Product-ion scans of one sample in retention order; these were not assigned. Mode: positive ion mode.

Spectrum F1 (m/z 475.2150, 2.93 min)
84.0911|2427
86.0969|5410
120.0799|2231
201.1231|3571
202.1375|2414
213.0957|3125
227.1251|1925
229.1163|9999
229.1303|3659
230.1020|1981
231.1047|2885
240.0771|2092
242.1481|1953
247.1313|3918
376.1693|2008
393.1238|3711
404.1955|2064
457.2104|2790

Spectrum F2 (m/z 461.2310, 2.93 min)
84.0490|3570
128.0773|4186
160.0717|5225
177.0972|9649
193.1212|5110
201.1228|3702
202.0981|3788
215.1300|4186
215.1444|3970
243.1310|3368
252.1338|4273
268.1435|3171
345.3990|5287
357.2625|4671
360.2185|9999
416.1353|3570
443.2485|3877
444.1837|3260

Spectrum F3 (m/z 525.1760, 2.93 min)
96.0457|2707
120.0823|9999
124.0404|6142
124.0459|2663
146.0631|2639
157.0702|1784
157.0795|1996
158.0582|3310
215.1151|1863
221.0935|9594
222.1005|1850
241.0909|3955
243.1145|4372
258.1230|2306
270.0943|1550
275.0820|2236
285.0848|4455
302.1089|2386

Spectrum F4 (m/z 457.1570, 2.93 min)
114.0560|590
120.0811|1025
130.0508|1102
166.0840|969
167.0967|579
192.0605|688
208.0632|9999
212.0996|579
232.0950|992
238.0735|1012
261.1591|572
278.0927|594
278.1043|756
278.1165|823
289.1570|534
295.1079|701
373.1394|2348
440.2366|669

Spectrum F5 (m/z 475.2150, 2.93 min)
86.0985|9999
120.0818|3509
146.0629|2246
156.0972|2167
157.0552|2219
177.1012|2541
197.1267|2820
201.1241|9397
215.0944|3445
215.1484|3466
229.1218|6916
229.1626|3006
247.1298|3394
261.1521|2141
360.0211|2871
432.2253|3348
458.1707|2167
458.1932|2192

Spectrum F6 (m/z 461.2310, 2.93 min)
86.0967|5192
118.0553|3739
120.0852|2907
160.0783|7557
177.0661|2699
177.0974|9999
177.1070|2959
186.1182|2686
193.1262|2738
215.1224|2699
234.1550|3323
263.1324|3822
291.1623|4361
350.2134|3242
358.1750|2949
360.2149|4195
443.2151|3005
444.1953|3123

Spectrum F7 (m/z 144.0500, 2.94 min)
77.0393|2358
91.0547|9999
102.0450|602
103.0554|855
115.0544|6669
116.0501|369
116.0575|1006
116.0645|823
117.0566|3235
117.0660|1803
117.0713|698
118.0650|6952
126.0476|408
127.0552|4265
128.0502|2378
128.0613|418
129.0557|362
142.0657|877

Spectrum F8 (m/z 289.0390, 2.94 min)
98.0941|1750
103.0550|1758
120.0458|9999
130.0642|1451
145.0660|1196
146.0609|3012
157.0795|1136
164.1123|1255
172.0509|1119
182.0812|1103
190.0477|1048
198.0816|1026
198.1028|1376
208.0623|2851
211.0854|3615
211.0989|1252
216.0769|2292
228.1124|3154

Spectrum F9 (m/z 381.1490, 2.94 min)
100.1103|469
110.0744|633
111.0466|612
114.0640|698
115.0888|464
149.0249|9242
150.0285|688
169.1076|467
172.1170|535
181.0910|517
207.0661|9999
207.0823|1344
208.0704|1836
228.1021|563
300.1142|623
323.1300|499
336.1590|499
336.1715|554

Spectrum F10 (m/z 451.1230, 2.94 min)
76.0509|360
120.0857|274
186.0565|541
197.0676|303
203.0885|349
204.0706|298
220.0842|279
220.1008|1395
232.0605|9999
233.0661|1324
240.1004|313
259.0901|887
307.1069|6274
308.1100|1064
343.0898|288
370.1758|404
433.1891|306
433.2227|324

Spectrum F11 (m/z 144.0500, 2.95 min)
77.0394|2121
90.0459|355
91.0546|9525
102.0482|312
103.0554|1538
104.0501|291
115.0550|5522
116.0540|752
116.0622|989
117.0581|4865
117.0700|805
118.0663|9999
126.0459|448
127.0550|4489
128.0518|3254
128.0635|602
129.0529|329
142.0663|737

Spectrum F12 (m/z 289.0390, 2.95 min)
85.0352|1008
98.0960|1002
103.0496|926
118.0656|1291
120.0454|9999
144.0878|796
146.0656|1136
154.0961|1072
171.0904|3025
198.0682|788
198.1044|1202
208.0591|809
208.0732|1208
211.0829|1732
228.1128|1333
244.1162|991
272.1111|1330
272.1327|1094

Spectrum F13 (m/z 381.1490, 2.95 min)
110.0707|1078
124.0884|970
130.0584|1020
137.0804|1232
149.0233|9999
149.0294|5244
156.0804|1171
207.0662|8783
207.1227|1001
215.1182|1017
248.1399|1526
281.1668|1009
290.1379|1263
292.1118|1217
322.2024|1294
338.1479|1094
364.1673|1310
381.1497|957

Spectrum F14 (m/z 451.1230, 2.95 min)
97.0294|710
158.0606|738
186.0564|1341
200.0345|522
211.0754|793
220.0979|2173
232.0605|9945
232.0749|1705
233.0635|1047
259.0806|894
299.0882|677
307.1040|9999
308.1064|950
310.1599|578
343.0901|726
343.1077|822
433.1911|828
434.2794|605

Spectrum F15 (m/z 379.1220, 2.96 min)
126.0539|706
127.0412|604
144.0807|9999
145.0862|816
158.0585|981
171.1503|776
172.0598|831
185.0729|1186
211.0754|646
216.0878|2346
217.0914|786
218.0627|1321
218.0740|623
232.0576|955
232.0710|832
263.1108|611
286.0907|1178
362.1650|656

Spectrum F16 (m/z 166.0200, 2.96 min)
78.0339|7987
80.0511|7353
84.9620|1778
92.0478|1240
108.0696|3340
108.0755|1269
120.0466|7743
121.0766|7138
122.0811|2073
122.0891|2290
123.0299|1420
124.0399|9999
124.0796|1225
137.0879|2453
139.0507|1496
140.0495|4257
151.1038|1673
152.0608|3779

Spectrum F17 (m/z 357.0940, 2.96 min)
70.0638|972
96.0449|965
100.1122|1227
110.0718|5039
114.0658|1877
114.0892|1514
116.0740|1174
120.0450|1712
122.0557|976
129.0676|2289
156.0821|1075
160.0408|9999
161.0437|1125
166.0484|1163
197.1318|1219
202.0490|2065
202.0584|1459
256.1410|1055

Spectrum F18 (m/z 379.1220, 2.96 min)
116.0693|561
127.0379|1354
144.0815|9999
145.0820|1039
158.0586|613
167.0833|895
174.0604|563
176.0871|630
182.0468|1122
185.0702|1660
216.0899|4292
218.0674|2607
221.1015|870
240.0863|1088
246.0988|692
258.0931|836
286.0887|1316
286.1019|2917

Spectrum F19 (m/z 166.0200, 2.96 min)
78.0338|6450
78.0384|2995
80.0479|2751
80.0544|4008
108.0677|2654
120.0431|2551
120.0500|1357
121.0743|4528
121.0811|1925
124.0400|9999
124.0478|2068
136.0775|1267
137.0848|1598
139.0564|2644
140.0530|2873
150.0975|1661
151.0591|1243
152.0631|7773

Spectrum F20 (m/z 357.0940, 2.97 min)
70.0655|2978
110.0730|8686
111.0584|2357
112.1203|2925
114.0933|4353
120.0435|3547
122.0614|1791
156.0791|2253
160.0410|9999
169.1080|1839
192.0780|1969
197.1274|1927
202.0573|1861
206.1264|1888
213.1992|1926
215.1164|2138
228.1426|1593
312.1611|1675

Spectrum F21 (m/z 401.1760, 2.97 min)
94.0395|959
118.0493|1836
125.0606|759
135.0773|3181
140.0443|3628
178.1263|3962
218.1293|788
220.1497|722
224.1274|801
236.1384|997
246.1226|1233
264.1344|2167
282.1439|2008
300.1566|9999
301.1650|1333
308.1650|825
383.1860|840
384.1750|909

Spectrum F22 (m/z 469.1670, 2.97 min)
96.0536|605
96.0617|626
110.0663|317
114.0669|3938
136.0429|327
162.0889|383
164.0683|314
177.1015|271
191.1351|254
202.1313|293
215.1145|9999
216.1211|328
246.0882|555
303.1383|258
314.1190|340
433.1234|272
452.1386|263
469.1664|431

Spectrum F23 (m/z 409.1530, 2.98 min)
84.0825|3909
120.0808|5149
120.0875|4042
122.0637|3811
131.0911|3690
133.0643|3797
136.0648|3763
139.0933|6185
152.0735|3664
177.0987|4704
178.0552|4704
233.0786|5639
272.1117|3802
277.1375|9999
294.1124|3862
325.1432|5247
366.2304|5000
409.1501|4901

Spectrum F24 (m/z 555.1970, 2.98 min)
120.0787|1438
124.0415|962
143.1169|959
149.0760|1446
231.0745|1396
231.0884|1346
232.0894|1664
251.1037|984
254.1190|889
316.1387|1044
382.1501|875
425.1524|9999
425.1793|898
426.1496|1199
440.1950|1044
537.2122|1030
537.2624|987
538.2155|978

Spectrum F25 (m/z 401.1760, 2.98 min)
70.0658|980
72.0440|1274
94.0397|1650
118.0539|2429
125.0588|1074
135.0770|2888
140.0457|5981
160.1143|1457
161.0550|1305
178.1215|4419
178.1325|2003
236.1462|980
246.1254|1415
249.1260|1124
264.1329|1439
282.1497|1506
300.1572|9999
301.1590|1153

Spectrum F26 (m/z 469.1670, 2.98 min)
96.0533|686
96.0602|428
114.0665|4206
115.0721|806
174.1532|1131
176.0983|425
191.0383|469
215.1169|9999
229.9882|400
232.1517|438
246.0900|619
271.1343|500
307.1017|444
368.1558|513
389.1545|556
412.1249|413
435.1704|463
453.1425|550

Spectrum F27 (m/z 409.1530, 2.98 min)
86.1005|9898
109.0267|7375
114.0540|6668
117.0725|6465
127.0449|6587
127.0590|9974
132.0497|7072
133.0888|9999
145.0558|8361
177.0945|6567
207.0681|8482
215.0644|7775
262.0866|6567
274.1206|6971
275.1765|6567
304.1270|7775
327.1510|7679
392.1693|9625

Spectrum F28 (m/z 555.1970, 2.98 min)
70.0661|1798
149.0753|1618
156.0795|1926
158.0625|1695
180.0803|1335
182.0804|1670
221.0652|1618
264.1290|2981
290.2034|1233
378.1356|1233
407.1396|1323
425.1543|9999
437.2650|1465
470.7192|1772
480.2019|1644
511.2552|2184
538.2037|3725
538.2391|2812

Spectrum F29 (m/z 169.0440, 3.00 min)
89.0365|175
115.0540|9999
116.0468|337
116.0586|522
128.0613|238
140.0470|256
140.0578|346
141.0528|196
141.0633|168
141.0739|150
142.0660|1090
167.0733|111

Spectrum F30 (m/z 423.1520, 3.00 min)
70.0601|2239
100.1156|2212
103.0656|2185
120.0846|3215
122.0646|5097
133.0653|3220
166.0509|9999
211.1503|2213
213.1228|4350
214.0718|3383
259.1523|4052
262.1063|4646
264.1113|2771
343.2466|2588
357.1572|2009
363.1664|6757
406.2112|2863
423.1476|2903

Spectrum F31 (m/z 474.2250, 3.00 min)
86.0968|4826
120.0815|9999
156.0759|3753
183.1140|4872
200.1368|6237
201.1207|7748
201.1380|6044
213.1615|6383
228.1345|3878
229.1144|6931
229.1449|7359
230.0835|3947
247.1304|8819
249.1050|4144
285.1937|4144
312.1896|4776
358.1929|4044
384.2099|5655

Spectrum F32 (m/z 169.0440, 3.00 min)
93.0371|123
100.1201|162
114.0441|127
115.0543|9999
116.0488|651
116.0567|534
128.0571|113
140.0495|323
141.0516|112
141.0565|261
141.0652|239
141.0718|200
142.0654|1386
153.0730|182
167.0675|169

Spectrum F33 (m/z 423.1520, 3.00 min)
86.1002|3315
120.0840|3218
122.0622|3519
136.0632|3490
166.0502|3887
166.0585|2709
171.0823|2862
207.0746|3668
207.1148|2662
213.1277|3904
213.1436|2929
214.0740|2722
214.0950|3282
262.1102|9999
310.1747|3934
364.1750|3107
374.6933|2692
388.1620|3195

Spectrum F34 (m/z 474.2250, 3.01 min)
72.0781|4001
86.0983|6114
120.0810|9902
172.1103|5108
190.1378|4266
200.1371|4741
224.0493|5318
244.0996|5267
253.1159|4741
264.1384|4638
340.2158|3896
374.1881|9817
374.2042|9999
428.2503|4371
457.1503|4178
457.1743|4215
458.2659|3896
474.2196|8782

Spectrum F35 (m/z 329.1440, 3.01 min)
70.0672|1332
109.0662|3691
120.0818|9999
124.1089|1214
124.1142|3127
135.0976|1159
140.0464|1546
166.1426|2551
168.1000|1213
168.1120|1406
184.0686|1384
187.1483|1857
208.1001|1213
211.0920|1650
211.1070|1405
228.1201|1299
228.1367|2866
248.0894|1245

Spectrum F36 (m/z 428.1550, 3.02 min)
107.0545|2387
118.0662|3464
125.0375|2668
136.0760|5126
136.0829|3520
147.0429|2893
165.0554|9999
173.0743|4926
175.0858|3828
182.0837|4323
184.0821|3527
200.0998|2302
201.0950|2103
201.1060|2776
224.1053|4731
270.1156|3689
287.1597|2495
329.1461|2108

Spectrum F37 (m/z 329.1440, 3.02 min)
70.0689|1488
109.0666|2457
112.0874|1589
116.0691|1623
120.0819|9999
121.0691|1143
123.0834|2978
124.1130|2306
135.0702|1037
136.0760|2055
139.0887|992
149.0668|1116
155.0712|1556
187.1444|2278
228.1174|2012
228.1390|1167
283.1874|1781
302.2282|1544

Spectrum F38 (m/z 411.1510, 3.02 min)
112.0564|1980
116.0752|1953
118.0574|1899
122.0578|1752
163.0870|4902
165.0741|1819
166.0504|8290
183.0836|2342
207.0678|2300
213.1220|9999
213.1355|1775
216.1011|2488
233.1043|2247
252.0986|2492
253.1108|1819
262.1095|6445
308.1787|2193
394.1705|2676

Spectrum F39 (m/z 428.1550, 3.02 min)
107.0499|2417
118.0686|1240
120.0797|2012
130.0649|1417
136.0778|7050
165.0549|9999
173.0711|2505
174.0931|1582
197.1311|1277
201.1026|3237
203.0810|3549
206.0905|1784
224.1100|1936
227.1144|1316
229.0993|2007
270.1085|2907
270.1226|2405
369.3041|1341

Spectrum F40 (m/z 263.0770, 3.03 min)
70.0663|1603
81.0769|1109
84.0441|1972
93.0715|1122
115.0552|1178
120.0783|2783
129.0709|1568
130.0307|1105
130.0510|1417
134.0747|2308
136.0787|1387
164.0733|1242
165.0736|3379
167.0880|9999
172.0757|9413
181.0982|1443
182.0825|3069
199.0894|6430

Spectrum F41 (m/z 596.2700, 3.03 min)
112.1126|629
116.0790|547
178.1210|1014
222.1484|6074
223.1550|1457
229.1548|622
240.1584|730
258.1676|645
258.1779|1306
274.1696|651
384.2065|1184
398.2133|599
402.2101|851
410.0858|644
578.2826|9999
579.2527|546
579.2751|1080
579.2988|2239

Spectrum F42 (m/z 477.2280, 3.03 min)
116.0771|819
139.1144|1100
156.0820|615
157.0553|591
184.1084|967
198.1617|2403
214.1565|9999
227.1067|705
244.0822|586
246.1024|1074
283.1956|845
315.2084|1033
326.1449|632
339.1532|566
378.1431|599
397.2427|1583
416.9173|1730
459.2585|763

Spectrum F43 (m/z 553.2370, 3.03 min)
208.0558|2324
208.0679|2130
212.1238|1175
229.1566|1138
238.0794|1976
245.0740|918
263.1723|1199
275.1795|3413
307.1674|9999
308.1909|1273
320.1751|1310
337.1862|1765
354.1527|1138
387.1448|1432
517.2384|2367
517.2593|1769
518.2645|1761
553.2290|2314

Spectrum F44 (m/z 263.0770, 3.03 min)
70.0662|1811
84.0461|1659
106.0740|1055
130.0466|951
134.0741|1274
135.0873|1061
136.0771|1559
136.0913|900
148.0488|1088
164.0703|1155
167.0871|3132
172.0771|9999
181.0977|896
182.0815|4336
199.0849|5248
199.0972|1760
211.0764|975
217.1004|1139

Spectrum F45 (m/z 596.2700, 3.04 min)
120.0828|625
179.1338|681
222.1494|5222
222.1591|2501
233.1118|588
240.1612|1781
258.1692|631
271.1138|605
293.2026|942
314.1843|643
317.2194|578
384.2016|590
402.2111|1100
492.1546|597
578.2349|1259
578.2801|9999
579.2632|1760
579.2885|4754

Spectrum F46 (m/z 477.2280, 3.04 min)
116.0807|1973
136.0791|1437
152.0725|1724
182.0899|1572
184.0741|1552
184.1000|1507
198.1622|1629
214.0519|1878
214.1523|9999
229.1529|2380
245.1505|1629
261.1253|2013
315.2025|1514
394.2325|1802
397.2445|2529
442.1241|2042
459.2425|1840
460.1476|1903

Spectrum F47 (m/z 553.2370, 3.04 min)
111.0517|1144
114.0578|1300
120.0815|1116
130.0635|1116
208.0587|5405
209.1167|1618
229.1649|1968
256.0995|1269
269.1030|1241
273.1047|1144
307.1696|9999
308.1664|1865
320.1845|1214
337.1783|1963
355.1909|4226
517.2354|1158
536.1990|1218
553.2318|4101

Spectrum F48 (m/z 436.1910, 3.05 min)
69.0392|253
87.0465|256
108.0467|1411
108.0835|759
126.0521|726
126.0593|937
127.0373|385
151.0388|258
190.1211|400
208.1339|1960
209.1379|474
226.1387|438
226.1479|690
244.1552|672
400.1972|9999
401.1987|1195
418.2080|7294
419.2104|1053

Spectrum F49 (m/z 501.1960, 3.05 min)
133.0500|3327
148.0705|3781
149.0228|4884
150.1325|9504
157.0526|3572
160.0676|4826
160.0749|5409
190.1585|5386
242.0957|3676
256.1017|4045
336.1080|4517
339.0822|5618
385.1181|3361
394.1927|3466
423.7343|8662
484.1806|9999
484.2086|8075
485.1980|6982

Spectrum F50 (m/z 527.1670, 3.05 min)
100.1164|1152
171.1179|908
213.1180|897
233.1219|1033
262.1057|4843
265.1602|710
279.1292|2374
279.1406|9999
280.1435|2223
286.0968|1059
305.1125|722
366.1818|818
366.1996|795
380.1890|663
386.2271|1350
398.1972|908
428.1731|826
491.1622|966

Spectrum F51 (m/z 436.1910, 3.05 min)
108.0437|1858
108.0518|571
108.0802|1343
112.1104|460
126.0546|2480
126.0631|636
144.0689|652
190.1205|485
190.1297|849
208.1339|2973
209.1353|389
226.1461|1372
244.1549|489
400.1978|9950
401.2018|1712
418.2086|9999
419.2139|1199
436.1924|395

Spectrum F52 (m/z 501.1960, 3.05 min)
69.0346|2385
149.0254|4404
150.1281|9999
150.1357|2990
190.1613|5732
199.1452|1971
228.0990|2156
229.1600|2309
231.0851|4035
241.0583|3388
243.1396|1848
256.0989|2174
270.1139|1848
274.1009|2064
445.1413|2218
447.2231|1971
467.1875|1941
484.1991|3142

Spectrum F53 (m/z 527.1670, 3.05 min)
159.0841|2812
212.1254|2442
226.1125|1916
234.1372|2287
245.1801|2257
262.0963|2132
262.1124|5000
279.1342|9999
279.1464|2688
283.1300|2287
301.1103|1947
302.1188|1948
320.1210|2009
366.1928|9706
369.1104|2009
409.7346|1916
437.2316|2225
509.2062|2805

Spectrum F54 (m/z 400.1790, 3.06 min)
86.0970|1889
108.0801|1919
120.0827|1921
166.0927|2099
177.1049|2697
184.0703|9999
184.0784|5297
186.0824|2398
212.1030|2610
218.0949|2009
225.1798|3479
250.0783|2878
288.2003|1979
300.1533|2519
340.1729|2219
382.1660|1859
382.2020|2578
400.1793|6425

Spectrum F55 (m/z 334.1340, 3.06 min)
120.0803|1606
146.0614|3755
161.0776|2883
163.0895|1263
174.1300|1356
188.0738|6054
205.1025|1466
217.0996|3664
233.0921|1731
234.0786|9999
235.0791|1426
235.1069|3354
252.0867|8183
253.1173|9442
253.1299|1799
259.1315|1748
270.1060|1326
274.1582|1340

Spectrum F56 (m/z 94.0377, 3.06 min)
51.0249|1394
52.0329|1627
65.0371|5114
77.0346|1549
77.0417|4401
78.0269|2324
78.0379|9999
79.0423|6736
80.0464|1704
92.0504|1472
92.0549|1627

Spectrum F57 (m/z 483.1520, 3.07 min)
96.0550|908
110.0786|1016
112.0915|591
122.0336|1039
124.0565|602
130.0721|798
140.0428|1671
140.0520|1349
157.0496|1000
158.0575|5263
167.1181|635
258.1198|711
259.1097|9999
260.1127|1050
324.1547|623
350.1771|1105
440.1548|744
465.2263|788

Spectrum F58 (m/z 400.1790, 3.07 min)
104.1063|1907
115.0896|2925
125.0634|1507
130.0506|2459
135.0605|1774
168.0299|1907
170.0857|1598
183.0510|2438
184.0752|9999
184.0830|4238
208.1360|1750
217.1480|1529
220.1384|1507
222.0837|2440
239.1294|1861
382.1878|2084
383.1778|2282
400.1731|3269

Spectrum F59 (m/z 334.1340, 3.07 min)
118.0661|3181
128.0776|1522
146.0617|4523
157.1503|1113
162.0930|1654
170.0681|1127
175.0858|2254
188.0718|9999
217.0978|2313
234.0757|5605
234.0872|2047
235.0800|1683
235.1100|5429
252.0862|5888
252.1109|1359
253.0868|2883
253.1016|1245
253.1206|7846

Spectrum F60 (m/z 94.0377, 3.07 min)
65.0407|2284
66.0472|623
67.0425|727
77.0378|4706
78.0335|5191
79.0414|9999
80.0483|623
92.0484|3010

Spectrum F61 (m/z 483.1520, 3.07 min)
72.0870|782
94.0398|1050
108.0923|992
114.0735|840
116.0871|700
140.0461|2201
140.0548|842
158.0531|2203
158.0615|2253
215.1176|1410
259.1061|9999
260.1014|949
465.1696|1062
465.2181|712
465.2830|747
466.2097|747
466.2413|712
483.1507|1020

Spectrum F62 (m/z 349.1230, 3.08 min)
132.0650|8603
132.0787|2905
135.0703|2654
144.0734|3186
144.0827|2297
171.0952|3313
213.1134|9999
259.1163|5278
259.1278|4685
267.0981|2229
268.0790|2141
268.0913|2898
285.1322|4887
303.1435|5029
303.1576|4365
331.1413|2871
331.1683|2191
332.1479|3132

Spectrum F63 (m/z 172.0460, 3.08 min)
93.0368|1928
94.0316|5241
103.0560|7911
104.0241|1902
104.0477|4837
104.0545|4418
115.0541|4746
116.0540|5965
117.0679|3162
117.0762|2729
127.0539|9999
128.0540|4841
128.0648|4469
130.0649|2037
144.0810|4426
155.0671|2029
156.0798|2824
157.0690|1956

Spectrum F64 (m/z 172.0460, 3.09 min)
94.0266|9631
102.0315|6365
102.0376|8516
103.0531|4962
115.0548|9999
116.0481|6411
117.0716|4885
126.0626|4732
127.0490|6106
127.0569|7555
128.0494|5652
128.0591|8435
128.0672|7325
130.0644|9643
143.0673|6716
145.0755|4885
154.0648|4962
157.0854|7711

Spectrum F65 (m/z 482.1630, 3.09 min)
96.0574|4553
139.0584|1409
139.0640|2137
140.0434|2722
140.0728|4594
145.0701|1334
157.0744|7436
158.0591|6181
180.1685|1588
241.0914|8627
241.1075|3308
258.1228|8681
259.1057|9999
281.2205|1376
319.1879|1249
452.9175|2054
465.2080|1588
482.1700|2477

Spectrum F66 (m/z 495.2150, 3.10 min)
174.0842|629
184.1037|651
215.1060|943
241.1123|796
249.1057|456
251.1161|499
267.0965|706
267.1072|574
297.1245|586
315.1685|1185
315.1805|1216
333.2194|513
334.1931|521
397.2337|448
413.9295|557
477.2256|9999
478.2010|601
478.2256|2191

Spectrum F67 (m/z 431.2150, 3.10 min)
86.0995|2737
96.0532|2601
102.0545|2325
116.0787|2414
120.0812|4405
120.0939|2810
127.0372|4081
127.0479|4616
160.0888|2429
187.1473|4849
215.1379|2394
268.1095|2672
273.0964|9999
315.2067|2340
325.1262|2429
374.1527|4887
375.1537|2325
414.2097|3564

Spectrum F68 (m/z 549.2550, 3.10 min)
96.0633|7175
120.0766|6938
205.1180|6117
215.1140|6702
246.1057|9999
255.0736|5881
258.0924|7407
264.1207|8348
270.1880|7996
315.1376|5881
320.1342|6117
351.1579|5760
387.2186|8941
462.1766|7527
531.2563|6470
531.2856|5760
532.2404|7759
532.2788|6822

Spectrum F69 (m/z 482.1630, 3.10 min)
96.0526|1642
96.0610|4677
120.0668|1057
139.0565|1672
139.0658|2029
139.0829|1178
140.0429|1760
140.0499|1306
157.0715|4228
158.0531|2563
158.0638|1326
207.0689|2114
214.1325|1767
241.0943|9999
258.1217|7963
258.1326|2419
259.1076|3156
259.1198|2481

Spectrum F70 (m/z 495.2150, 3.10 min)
136.0778|390
171.0474|445
172.0267|341
200.0716|555
202.1091|401
208.0694|335
213.1778|407
215.1590|831
235.0487|374
251.0973|528
299.1730|451
300.1167|369
315.1683|2535
315.1832|2360
333.2191|896
396.1335|396
477.2267|9999
478.2206|2075

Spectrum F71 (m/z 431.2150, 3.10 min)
86.1010|2607
116.0765|5634
127.0401|6445
127.0472|4953
149.0643|2162
159.0814|2181
173.1223|2514
187.1351|2145
187.1474|7485
215.1412|5361
273.0930|9999
275.0988|2424
283.0496|2152
312.1641|2394
374.1392|3752
374.1621|2600
399.2237|3332
414.2256|2303

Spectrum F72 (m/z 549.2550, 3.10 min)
118.0495|1985
177.1125|1653
209.0716|1599
215.1184|4659
229.1579|3032
261.1598|1957
270.1268|2399
270.1812|2316
273.1057|1681
286.1762|3521
322.1170|1902
350.1725|1902
387.2326|2178
409.2040|1681
490.2219|2288
513.6749|1709
532.1697|3405
549.2601|9999

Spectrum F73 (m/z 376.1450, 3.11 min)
84.0816|3000
135.0850|3647
155.0898|2678
157.0532|4453
175.1205|3034
211.0882|3227
217.1032|2807
235.1499|2485
257.1716|5908
276.0828|3418
294.0954|9999
294.1114|6201
294.1422|3518
318.1505|2588
319.1528|3066
344.2039|3840
358.1883|2807
358.2249|3823

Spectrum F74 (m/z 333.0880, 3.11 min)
107.0891|739
118.0651|2284
130.0484|721
132.0794|957
144.0818|1409
146.0573|5932
146.0660|6127
152.0647|612
157.0699|824
159.0895|2247
160.0761|745
170.0727|691
188.0716|9999
225.1017|1601
251.0984|707
275.1118|8798
276.1138|969
287.1178|790

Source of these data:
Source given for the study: cover crops
Preparation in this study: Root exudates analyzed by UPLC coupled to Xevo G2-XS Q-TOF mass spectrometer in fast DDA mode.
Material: root exudate
Title: CoverCrop RootExudates LCMS/MS DDA
